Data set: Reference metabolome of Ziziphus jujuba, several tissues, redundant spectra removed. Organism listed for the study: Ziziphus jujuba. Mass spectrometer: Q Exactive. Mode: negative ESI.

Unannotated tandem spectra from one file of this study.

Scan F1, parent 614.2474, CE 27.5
59.0139 = 20
61.9883 = 611
133.0298 = 198
135.0455 = 58
161.0247 = 870
162.0282 = 49
179.0351 = 36
551.2494 = 999
552.2526 = 215

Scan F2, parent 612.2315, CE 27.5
59.0139 = 29
61.9883 = 999
88.9884 = 24
133.0298 = 221
135.0454 = 60
161.0246 = 912
162.0277 = 49
179.0352 = 54
301.0328 = 24
549.2336 = 866
550.2372 = 175

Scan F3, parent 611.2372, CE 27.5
59.0138 = 999
61.9883 = 27
142.0666 = 20
149.0246 = 26
177.0197 = 36
190.0273 = 43
205.0509 = 35
223.0614 = 35
265.0717 = 30
300.0274 = 30
301.0323 = 21
302.0332 = 24
329.1053 = 23
337.0764 = 20
341.1029 = 32
344.1267 = 49
359.1499 = 183
371.1501 = 114

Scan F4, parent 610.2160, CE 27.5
59.0138 = 38
61.9883 = 999
71.0139 = 33
133.0297 = 85
135.0454 = 292
149.0611 = 51
161.0246 = 378
177.0559 = 128
179.0351 = 507
190.0272 = 51
205.0506 = 47
221.0456 = 215
251.0560 = 195
281.0666 = 322
341.0878 = 652
342.0912 = 65
547.2178 = 184
548.2222 = 47

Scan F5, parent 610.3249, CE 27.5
61.9883 = 999

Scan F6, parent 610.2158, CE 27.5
59.0138 = 65
61.9883 = 999
71.0138 = 43
88.9882 = 183
133.0298 = 92
135.0455 = 279
149.0612 = 51
161.0247 = 404
177.0559 = 130
179.0352 = 434
205.0506 = 34
221.0456 = 209
251.0560 = 181
281.0667 = 295
341.0879 = 610
342.0909 = 70
547.2181 = 261
548.2202 = 53

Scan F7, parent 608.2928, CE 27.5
61.9883 = 999

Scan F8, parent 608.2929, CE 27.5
61.9883 = 999

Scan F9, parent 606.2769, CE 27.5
61.9883 = 999

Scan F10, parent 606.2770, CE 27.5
61.9883 = 999

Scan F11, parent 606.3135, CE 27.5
61.9883 = 999

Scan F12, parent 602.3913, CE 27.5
61.9883 = 999

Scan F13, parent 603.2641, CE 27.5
61.9883 = 26
73.0295 = 49
99.9260 = 111
116.9288 = 999
117.0197 = 91
117.9289 = 73
485.3265 = 87

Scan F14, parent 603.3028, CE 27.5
59.0137 = 44
60.9932 = 158
61.9883 = 157
71.0456 = 48
78.9592 = 29
88.0041 = 35
88.9882 = 999
89.0246 = 322
125.0982 = 20
152.9957 = 35
171.1023 = 25
290.9345 = 23
471.3486 = 26

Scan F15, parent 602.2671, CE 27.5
59.0138 = 22
61.9884 = 999

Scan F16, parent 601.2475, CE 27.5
61.9883 = 13
96.9603 = 20
98.9561 = 19
99.9260 = 209
100.9337 = 20
115.9209 = 458
116.9287 = 420
117.9290 = 21
423.2905 = 26
501.3251 = 30
539.2470 = 119
540.2501 = 29
553.2274 = 26
567.2090 = 19
571.2366 = 16
583.2391 = 69
584.2360 = 18
601.2477 = 999

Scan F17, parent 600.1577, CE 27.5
59.0138 = 73
61.9883 = 999
71.0138 = 47
96.9602 = 53
133.0297 = 263
135.0454 = 180
145.0293 = 45
161.0246 = 984
162.0299 = 86
177.0555 = 63
179.0351 = 219
221.0456 = 77
251.0560 = 48
281.0665 = 88
519.1509 = 389
520.1549 = 59
537.1609 = 611
538.1646 = 129

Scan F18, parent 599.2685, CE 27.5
61.9882 = 25
99.9260 = 396
100.9261 = 21
100.9328 = 23
115.9209 = 527
116.9288 = 650
117.9290 = 43
553.2621 = 29
566.2363 = 18
569.2584 = 95
570.2595 = 23
581.2599 = 27
599.2681 = 999

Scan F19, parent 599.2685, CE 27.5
61.9883 = 83
78.9593 = 16
96.9700 = 16
99.9260 = 363
100.9263 = 18
100.9340 = 28
115.9210 = 723
116.9211 = 44
116.9290 = 35
499.3411 = 33
599.2681 = 999

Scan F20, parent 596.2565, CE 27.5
59.0138 = 26
61.9883 = 999
119.0504 = 26
356.0857 = 38
386.0967 = 45

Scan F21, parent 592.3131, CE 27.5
61.9884 = 999

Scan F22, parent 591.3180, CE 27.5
60.9931 = 158
61.9883 = 38
88.9882 = 999

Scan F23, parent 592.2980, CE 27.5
61.9883 = 999

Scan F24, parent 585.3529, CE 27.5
61.9883 = 999

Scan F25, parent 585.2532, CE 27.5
61.9884 = 19
96.9698 = 29
99.0090 = 14
99.9260 = 244
100.9262 = 14
100.9338 = 14
115.9210 = 472
116.9288 = 379
117.9288 = 18
125.0976 = 46
171.1034 = 17
187.0978 = 29
539.2465 = 15
555.2426 = 115
556.2454 = 30
567.2435 = 26
569.2214 = 15
585.2524 = 999

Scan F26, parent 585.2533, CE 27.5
59.0137 = 13
61.9883 = 61
96.9699 = 16
99.9260 = 485
100.9262 = 25
115.9210 = 444
116.9288 = 407
117.9288 = 16
169.9677 = 16
442.1461 = 13
457.1707 = 34
485.3273 = 31
496.1945 = 22
537.1959 = 17
539.2473 = 31
557.2586 = 72
558.2595 = 17
585.2532 = 999

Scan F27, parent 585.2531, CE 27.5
61.9883 = 53
99.9260 = 126
100.9339 = 30
115.9210 = 999
116.9211 = 54
116.9289 = 37
485.3274 = 27
585.2523 = 627

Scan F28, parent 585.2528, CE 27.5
99.9260 = 195
100.9339 = 27
115.9209 = 466
116.9288 = 292
117.9291 = 15
523.2526 = 11
539.2474 = 30
555.2416 = 92
556.2422 = 14
567.2426 = 63
568.2392 = 15
569.2235 = 22
585.2530 = 999

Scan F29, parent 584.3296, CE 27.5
61.9883 = 999

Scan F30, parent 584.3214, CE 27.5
61.9883 = 999
499.3435 = 132
500.3459 = 20
584.3208 = 730
